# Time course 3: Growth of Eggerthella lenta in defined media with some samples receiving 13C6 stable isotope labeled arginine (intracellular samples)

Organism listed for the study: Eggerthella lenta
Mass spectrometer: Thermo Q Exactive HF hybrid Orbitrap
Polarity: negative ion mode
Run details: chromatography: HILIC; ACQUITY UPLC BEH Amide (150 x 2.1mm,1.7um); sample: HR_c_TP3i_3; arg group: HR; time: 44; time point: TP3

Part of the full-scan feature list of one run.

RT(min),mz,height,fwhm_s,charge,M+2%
1.36,297.9248,7.0e4,10,-,-
1.36,361.8723,6.0e4,6,-,-
1.36,90.9876,5.3e4,6,-,-
1.36,303.9137,4.2e4,9,-,-
1.36,353.8406,3.8e4,5,-,-
1.36,233.8820,3.8e4,8,-,-
1.36,273.8275,3.6e4,7,-,-
1.36,485.8425,3.4e4,5,-,-
1.36,421.8839,2.5e4,6,-,-
1.36,434.8455,2.2e4,8,-,-
1.37,333.8387,1.2e5,11,-,-
1.37,300.9197,1.1e5,6,-,-
1.37,231.8849,9.4e4,8,-,-
1.37,335.8357,8.7e4,10,-,-
1.37,240.8556,5.4e4,10,-,-
1.37,142.9290,4.6e4,16,-,-
1.37,285.8533,3.9e4,4,-,-
1.37,255.9295,2.8e4,12,-,-
1.38,321.8723,2.2e4,38,-,-
1.39,173.1184,3.7e4,5,-,-
1.39,113.3249,3.0e4,6,-,-
1.39,291.8987,2.5e4,4,-,-
1.39,155.8742,2.1e4,10,-,-
1.40,293.8849,2.6e4,5,-,-
1.40,198.0021,1.7e4,5,-,-
1.41,212.0161,2.8e4,7,-,-
1.41,237.9032,1.8e4,5,-,-
1.41,286.0335,1.8e4,8,-,-
1.41,201.0769,1.6e4,4,-,-
1.41,101.9411,1.5e4,39,-,-
1.41,257.1397,1.1e4,3,-,-
1.42,231.8641,2.6e4,9,-,-
1.42,233.1548,2.1e4,26,-,-
1.42,147.9269,1.5e4,41,-,-
1.42,136.8919,1.3e4,17,-,-
1.42,130.0591,1.1e4,12,-,-
1.44,287.0229,4.4e4,2,-,-
1.44,159.1028,3.7e4,9,-,-
1.44,96.0092,2.1e4,33,-,-
1.44,141.0017,2.0e4,26,-,-
1.44,118.9328,1.2e4,7,-,-
1.45,172.0405,1.5e5,6,1,-
1.45,99.9259,1.2e5,44,-,-
1.45,100.9535,3.0e4,6,-,-
1.45,218.9737,2.7e4,6,-,-
1.45,190.9199,2.1e4,6,-,-
1.45,114.0196,1.9e4,40,-,-
1.45,337.8620,1.6e4,37,-,-
1.45,209.8339,1.5e4,16,-,-
1.45,299.8663,1.2e4,13,-,-
1.46,349.8676,1.1e5,40,1,-
1.46,363.8762,4.2e4,41,-,-
1.46,318.0444,2.8e4,6,-,-
1.46,190.8886,2.4e4,36,-,-
1.46,114.0561,2.2e4,43,-,-
1.46,156.0303,1.6e4,13,-,-
1.46,115.9437,1.5e4,31,-,-
1.46,100.9260,1.3e4,28,-,-
1.47,127.0401,4.8e4,4,-,-
1.47,108.9357,2.0e4,48,-,-
1.47,320.8645,1.8e4,28,-,-
1.48,338.8593,7.7e4,42,-,-
1.48,186.9341,3.9e4,33,-,-
1.48,192.9327,2.3e4,6,-,-
1.48,326.8304,2.0e4,34,-,-
1.48,199.0978,1.6e4,12,-,-
1.48,185.0933,1.4e4,31,-,-
1.48,367.8586,1.4e4,5,-,-
1.50,215.8686,1.1e5,41,-,-
1.50,157.0507,7.9e4,4,-,-
1.50,188.9415,5.8e4,40,-,-
1.50,205.0355,3.5e4,5,-,-
1.50,118.9269,3.3e4,16,-,-
1.50,125.8732,2.6e4,68,-,-
1.50,196.9219,2.4e4,30,-,-
1.50,267.0472,2.2e4,6,-,-
1.50,191.0005,2.2e4,51,-,-
1.50,249.9425,1.8e4,23,-,-
1.50,143.0350,1.7e4,8,-,-
1.50,219.8627,1.5e4,29,-,-
1.50,193.9269,1.3e4,36,-,-
1.50,112.0405,1.3e4,34,-,-
1.50,112.0041,1.2e4,20,-,-
1.50,243.1240,1.2e4,3,-,-
1.50,244.8846,1.2e4,25,-,-
1.50,195.0334,1.2e4,6,-,-
1.51,225.8975,1.2e5,38,-,-
1.51,182.0461,6.3e4,4,-,-
1.51,227.8947,3.9e4,36,-,-
1.51,334.8638,2.8e4,38,-,-
1.51,319.0286,2.8e4,9,-,-
1.51,268.0313,1.9e4,10,-,-
1.51,127.0149,1.5e4,41,-,-
1.51,266.1516,1.5e4,9,-,-
1.51,101.9520,1.4e4,43,-,-
1.51,172.0254,1.4e4,5,-,-
1.51,113.0244,1.3e4,13,-,-
1.52,95.0252,2.7e4,15,-,-
1.52,127.8703,2.0e4,25,-,-
1.52,482.7901,1.6e4,38,-,-
